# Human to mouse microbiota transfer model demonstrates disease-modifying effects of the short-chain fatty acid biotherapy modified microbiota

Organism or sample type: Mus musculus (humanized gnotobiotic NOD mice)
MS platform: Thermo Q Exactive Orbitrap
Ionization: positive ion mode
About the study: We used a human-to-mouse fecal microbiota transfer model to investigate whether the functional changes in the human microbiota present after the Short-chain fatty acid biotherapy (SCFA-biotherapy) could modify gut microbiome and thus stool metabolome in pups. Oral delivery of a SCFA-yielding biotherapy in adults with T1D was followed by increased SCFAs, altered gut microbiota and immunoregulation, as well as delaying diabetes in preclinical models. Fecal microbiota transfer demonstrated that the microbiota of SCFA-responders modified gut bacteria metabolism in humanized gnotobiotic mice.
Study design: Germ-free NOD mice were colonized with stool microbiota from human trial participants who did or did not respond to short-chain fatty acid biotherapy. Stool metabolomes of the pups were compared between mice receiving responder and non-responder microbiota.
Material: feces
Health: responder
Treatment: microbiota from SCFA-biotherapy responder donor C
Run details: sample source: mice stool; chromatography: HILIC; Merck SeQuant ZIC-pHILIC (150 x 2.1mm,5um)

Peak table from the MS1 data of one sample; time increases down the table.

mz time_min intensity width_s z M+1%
329.1723 15.38 4.9e6 17 1 19
325.0436 15.38 2.7e6 15 - -
296.1609 15.38 1.4e6 31 - -
122.0813 15.38 1.1e6 19 - -
430.1928 15.39 1.3e6 21 - -
244.1297 15.39 1.2e6 16 - -
262.1038 15.39 1.0e6 21 - -
118.0933 15.41 3.3e6 9 - -
460.2036 15.41 1.4e6 14 - -
203.1144 15.42 3.6e6 16 - -
118.0745 15.42 3.0e6 11 - -
248.0592 15.42 2.0e6 22 - -
139.0685 15.42 1.7e6 16 - -
97.0286 15.42 1.4e6 8 - -
118.0541 15.42 1.3e6 15 - -
975.2045 15.42 1.2e6 19 - -
289.1518 15.42 1.0e6 17 - -
205.0825 15.44 1.7e6 19 - -
373.1603 15.44 1.2e6 13 - -
143.0488 15.44 1.0e6 17 - -
330.1400 15.45 4.0e6 43 1 28
227.1143 15.45 1.2e6 12 - -
345.1652 15.47 3.8e6 15 1 23
303.1315 15.47 2.0e6 16 - -
212.1217 15.47 1.9e6 16 - -
447.2095 15.47 1.3e6 24 - -
405.1724 15.47 9.2e5 21 - -
145.0498 15.48 4.0e6 32 1 10
415.1466 15.48 3.7e6 15 1 27
238.0456 15.48 1.7e6 14 - -
310.1767 15.48 1.7e6 21 - -
148.0042 15.48 1.5e6 16 - -
344.1561 15.48 1.4e6 14 - -
85.0286 15.48 1.1e6 30 - -
270.1454 15.48 1.1e6 18 - -
220.0299 15.50 1.8e6 26 - -
97.0284 15.50 1.4e6 5 - -
263.1243 15.50 1.2e6 18 - -
245.0773 15.50 1.0e6 14 - -
304.1512 15.50 9.3e5 19 - -
